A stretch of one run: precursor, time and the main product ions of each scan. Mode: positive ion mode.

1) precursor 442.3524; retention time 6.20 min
	124.0213 4
	132.0999 7
	137.0772 4
	141.1259 6
	155.0090 5
	165.0907 5
	173.0673 7
	182.0793 5
	198.0486 4
	216.0686 5
	225.2172 7
	268.2652 11
	299.2578 100
	300.2575 24
	379.2260 6
	422.2668 10
	424.2786 5
	426.2947 6
	439.3511 9
	440.2757 12
	442.3503 54

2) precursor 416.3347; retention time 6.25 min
	119.0844 5
	131.0874 9
	135.1161 6
	143.0858 6
	143.1077 7
	145.1026 12
	157.0974 9
	161.1283 8
	175.1386 6
	201.1587 18
	213.1717 6
	227.1781 5
	239.1791 6
	289.2168 9
	301.2092 8
	397.3118 20
	398.3102 19
	416.3358 100

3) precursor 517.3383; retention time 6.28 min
	97.0993 6
	124.9998 3
	133.1003 3
	163.1423 4
	179.0493 5
	184.0732 100
	184.1037 5
	245.2276 10
	263.2366 22
	264.2403 5
	337.2765 6
	338.2734 9
	359.1706 4
	514.3865 4
	515.3699 4

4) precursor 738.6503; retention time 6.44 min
	136.8182 4
	266.2861 4
	284.2944 51
	285.2947 13
	302.3055 100
	303.3068 19
	304.3102 4
	365.3262 3
	365.3536 3

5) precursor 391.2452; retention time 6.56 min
	149.0219 7
	245.2250 7
	263.2360 7
	264.2379 7
	355.2593 6
	359.1705 5
	391.2434 100

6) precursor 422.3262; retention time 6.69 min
	110.0707 18
	144.1035 7
	156.0749 26
	173.1300 6
	367.1803 7
	420.3227 33
	422.3260 100

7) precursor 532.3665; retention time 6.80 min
	95.0887 3
	109.0997 3
	137.1331 2
	155.0812 9
	156.0789 3
	177.1101 3
	199.1291 4
	201.0682 32
	202.0724 4
	203.0631 3
	213.1228 7
	226.1313 3
	243.0870 3
	258.1017 5
	260.1168 8
	530.5999 3
	532.3660 100

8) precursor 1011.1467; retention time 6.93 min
	104.1065 30
	106.1098 2
	157.0834 2
	165.0951 2
	213.1139 2
	291.2260 2
	459.2450 18
	460.2505 3
	478.3423 3
	496.3376 8
	497.3428 2
	510.3582 7
	515.3171 2
	518.3209 100
	518.3848 6
	519.3250 27
	520.3328 5
	599.4296 2
	762.9919 3
	1011.1556 3

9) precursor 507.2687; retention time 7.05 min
	144.0745 5
	146.0945 5
	165.0893 5
	184.0733 8
	195.0104 10
	314.2812 10
	507.2663 100

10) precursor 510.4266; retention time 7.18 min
	129.0980 6
	140.0654 7
	184.0714 11
	239.2335 6
	242.2912 4
	327.2897 6
	339.2881 20
	340.2941 4
	348.3239 7
	365.3482 6
	407.2621 6
	464.4251 4
	508.3228 4
	510.4260 100

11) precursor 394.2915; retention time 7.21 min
	109.1024 14
	132.1016 8
	155.0670 9
	163.1459 12
	165.1634 8
	247.2379 8
	265.2550 81
	266.2607 24
	339.2899 31
	340.2917 16
	357.3016 26
	394.2902 100

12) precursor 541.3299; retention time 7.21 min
	104.1064 82
	146.9809 36
	184.0735 13
	339.2892 25
	485.2614 99
	486.2640 26
	539.3190 100
	541.3292 39

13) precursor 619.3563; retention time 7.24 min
	104.0525 23
	133.0860 50
	149.0749 25
	166.0941 29
	177.1128 25
	232.0733 23
	232.1104 25
	233.0559 37
	242.2839 67
	243.2909 16
	247.9338 14
	260.1058 100
	299.1382 14
	315.1339 14
	391.9771 16
	393.9707 30
	413.9873 15
	475.9907 20
	477.9850 26
	478.9687 15
	540.0024 47
	558.0030 23
	619.3517 94

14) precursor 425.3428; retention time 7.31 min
	102.0527 9
	149.0222 18
	149.1351 9
	165.0903 10
	166.0515 85
	318.2818 27
	322.3109 9
	364.2834 100
	365.2715 8
	409.2874 9
	423.2427 10
	423.2842 16
	425.3423 82

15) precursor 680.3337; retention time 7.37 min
	135.0546 9
	136.0548 2
	148.0560 1
	204.0645 2
	236.0358 4
	237.0391 2
	250.1547 1
	261.2230 2
	337.1058 4
	338.1061 3
	349.2345 7
	350.2350 4
	351.2511 100
	352.2537 21
	353.2594 2
	370.0818 15
	371.0922 4
	383.2236 2
	445.3069 3
	680.3364 25

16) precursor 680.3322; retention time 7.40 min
	135.0552 7
	236.0356 6
	339.1062 6
	349.2324 6
	350.2325 3
	351.2502 100
	352.2519 27
	352.3067 4
	353.2644 6
	370.0856 9
	583.4377 4
	680.3306 13

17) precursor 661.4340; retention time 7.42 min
	183.1460 8
	229.1542 100
	230.1594 19
	337.2214 5
	338.2266 7
	344.2568 56
	345.2585 5
	349.2351 13
	351.2493 6
	355.2100 7
	361.1703 10
	389.1838 13
	389.2267 5
	543.3826 6
	562.4079 7
	661.4400 21

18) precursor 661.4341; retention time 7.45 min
	123.1141 4
	156.0468 3
	229.1542 100
	230.1581 10
	231.1596 3
	249.0504 5
	250.0543 3
	251.0489 4
	267.0557 11
	269.0541 5
	271.0515 5
	279.2297 3
	325.1548 3
	343.1645 5
	344.2497 3
	345.1613 10
	359.1990 3
	361.1750 37
	362.1786 13
	363.1759 18
	364.1712 4
	365.1654 6
	366.2956 4
	389.1873 8
	484.3800 3
	658.4462 3
	659.4139 7
	661.4337 12

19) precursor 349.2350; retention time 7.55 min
	347.2218 5
	349.2341 100

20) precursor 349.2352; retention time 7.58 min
	349.2360 100

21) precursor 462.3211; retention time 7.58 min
	95.0835 5
	151.0755 100
	152.0799 17
	163.0770 3
	175.1113 6
	187.1140 3
	191.1073 18
	205.1197 6
	263.2310 4
	292.2905 5
	312.2509 18
	313.2536 3
	324.2539 8
	325.2585 3
	341.2783 3
	369.2801 7
	387.2897 7
	388.2938 7
	444.3167 9
	445.3145 5
	462.3224 26

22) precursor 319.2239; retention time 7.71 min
	275.1505 4
	319.2239 100

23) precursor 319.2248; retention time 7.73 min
	317.2068 4
	319.2245 100

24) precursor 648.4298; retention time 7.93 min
	103.0409 5
	133.0971 4
	235.1093 3
	247.1985 3
	298.2543 2
	319.2214 16
	320.2242 5
	348.2170 4
	349.1428 3
	349.2304 2
	350.2346 3
	351.1585 5
	351.2490 17
	352.1627 3
	352.2519 4
	353.2648 100
	354.2697 19
	355.2713 3
	369.1687 2
	648.4281 12

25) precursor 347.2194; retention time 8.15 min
	179.1434 12
	345.1925 2
	347.2188 100

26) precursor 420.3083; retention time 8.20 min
	321.2372 4
	420.3080 100

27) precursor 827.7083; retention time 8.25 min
	132.1025 59
	133.1049 4
	247.2422 2
	265.2516 3
	350.3414 7
	351.3430 2
	378.3367 3
	396.3480 100
	396.3958 2
	397.3505 29
	398.3517 4
	414.3586 88
	415.3616 22
	416.3625 3
	436.3393 2

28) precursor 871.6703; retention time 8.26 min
	166.0841 5
	414.3564 5
	427.3550 3
	430.3303 5
	436.3367 12
	437.3403 4
	455.3295 6
	458.3221 100
	459.3263 33
	460.3234 6
	470.3207 6
	471.3256 5
	472.3215 3
	871.6667 8

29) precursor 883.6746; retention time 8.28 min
	188.0669 2
	323.2546 2
	436.3400 85
	437.3427 21
	438.3471 4
	470.3242 100
	471.3278 27
	472.3280 5

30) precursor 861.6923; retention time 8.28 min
	120.0801 24
	121.0828 5
	132.1015 46
	133.1066 2
	149.0583 2
	166.0862 100
	167.0886 14
	247.2416 2
	265.2519 3
	266.2534 3
	350.3436 3
	378.3391 2
	385.3315 2
	396.3463 52
	397.3489 14
	398.3499 2
	414.3564 39
	415.3599 9
	416.3601 2
	430.3305 60
	431.3329 20
	432.3367 3
	448.3421 62
	449.3448 24
	450.3458 2
	452.3130 2
	470.3219 3
	471.3244 2

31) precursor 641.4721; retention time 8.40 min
	165.0893 7
	299.2602 6
	321.2403 10
	322.2457 4
	340.2911 3
	343.2221 100
	344.1353 5
	344.2247 22
	345.2077 14
	346.2715 4
	347.2188 17
	347.2785 4
	407.3359 3
	621.4691 4
	639.5473 5

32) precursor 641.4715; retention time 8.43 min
	145.1059 3
	165.0919 6
	166.1015 6
	283.2760 3
	321.2400 15
	343.2212 100
	344.2249 30
	345.2040 22
	346.2038 8
	346.2724 4
	347.2173 11
	429.3655 5
	639.5395 4

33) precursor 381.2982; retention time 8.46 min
	100.0751 18
	105.0732 2
	119.0876 4
	366.3188 2
	379.2837 3
	381.2984 100

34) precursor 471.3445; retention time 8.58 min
	151.0735 4
	468.3136 5
	469.3119 13
	471.3467 100

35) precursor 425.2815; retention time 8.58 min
	160.0723 100
	163.1451 54
	165.0880 60
	423.3022 59

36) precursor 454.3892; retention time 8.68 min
	97.0973 8
	144.1027 13
	168.0334 7
	399.3180 9
	454.3891 100

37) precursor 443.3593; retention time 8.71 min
	147.1158 6
	165.0924 7
	182.0841 9
	443.3615 100

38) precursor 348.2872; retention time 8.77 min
	346.2877 5
	348.2874 100

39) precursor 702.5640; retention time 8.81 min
	184.0717 2
	321.2388 1
	326.3028 1
	338.2388 1
	347.1964 2
	348.2030 1
	348.2873 100
	349.2369 2
	349.2897 21
	350.2917 2
	376.2809 6
	377.2657 49
	377.3195 3
	378.2672 11
	379.2765 2
	388.2872 2
	389.2878 1
	398.2629 1

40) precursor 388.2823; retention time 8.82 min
	150.0530 10
	163.0863 5
	386.2755 6
	388.2816 100

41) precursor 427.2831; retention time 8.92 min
	103.0524 1
	105.0724 2
	120.0802 18
	121.0828 2
	165.0928 3
	166.0862 20
	167.0875 3
	261.2211 3
	387.2682 1
	409.3566 3
	425.2862 100
	427.2816 41

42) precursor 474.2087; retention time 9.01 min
	165.9734 45
	166.9553 4
	167.9712 10
	168.9748 13
	170.9706 4
	183.9819 4
	184.9637 3
	211.9789 39
	212.9822 5
	213.9770 24
	229.9866 7
	251.0408 5
	297.1641 18
	298.1674 9
	299.1605 15
	324.1751 9
	325.1574 18
	326.1753 8
	327.1585 10
	331.2281 4
	343.1693 10
	345.1667 9
	363.1693 5
	380.1993 14
	381.1977 8
	382.2004 7
	426.2048 4
	474.2093 100

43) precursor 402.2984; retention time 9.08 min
	105.0693 5
	121.0643 3
	138.0896 3
	148.0751 2
	229.1811 1
	287.2341 1
	386.3426 8
	400.3203 4
	402.2983 100

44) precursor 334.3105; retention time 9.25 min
	95.0854 8
	96.0898 6
	110.1039 8
	124.1196 7
	221.2226 6
	222.2325 13
	239.2348 18
	240.2402 53
	241.2408 10
	258.2498 18
	258.2932 7
	259.2535 7
	261.2190 7
	276.2580 8
	314.2775 100
	315.2810 21
	316.2904 8
	332.2238 10

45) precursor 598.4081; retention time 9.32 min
	182.1469 4
	200.1658 53
	201.1648 11
	286.3058 9
	333.2436 6
	379.2650 11
	382.3649 11
	415.3036 9
	416.3060 9
	436.2785 10
	437.2845 4
	454.2943 33
	455.2995 20
	560.4301 4
	595.3536 4
	598.4066 100

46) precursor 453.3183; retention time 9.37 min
	113.0001 3
	169.0250 10
	341.3046 14
	342.3068 6
	435.2813 6
	451.2990 4
	453.3163 100

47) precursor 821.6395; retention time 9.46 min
	109.1020 3
	120.0809 28
	121.0825 6
	132.1014 24
	149.0596 5
	151.1433 3
	166.0853 100
	167.0870 23
	175.1484 4
	184.0726 3
	245.2237 3
	263.2373 6
	348.3259 6
	377.3304 3
	394.3307 80
	395.3340 18
	396.3337 4
	410.3043 3
	416.3221 4
	428.3144 92
	429.3166 28
	430.3224 4
	432.2903 5

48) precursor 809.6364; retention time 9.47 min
	154.0825 2
	184.0739 2
	188.0696 1
	339.2877 2
	357.2981 1
	379.2796 5
	380.2896 1
	394.3347 2
	416.3138 100
	417.3171 24
	418.3154 5
	435.2815 2
	450.2957 15
	451.3024 7
	452.2976 2
	453.3174 7
	454.3199 4

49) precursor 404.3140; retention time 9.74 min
	120.0810 2
	121.0642 8
	122.0694 2
	133.0303 1
	138.0902 3
	166.0850 2
	402.3354 19
	404.3139 100

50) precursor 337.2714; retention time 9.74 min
	174.9877 2
	335.2555 100
	337.2704 89

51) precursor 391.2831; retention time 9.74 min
	390.2973 33
	391.1280 4
	391.2832 100

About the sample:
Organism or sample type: Homo sapiens
Acquired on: maXis
Study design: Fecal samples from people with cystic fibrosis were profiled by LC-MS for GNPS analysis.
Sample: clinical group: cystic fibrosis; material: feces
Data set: CF Fecal study
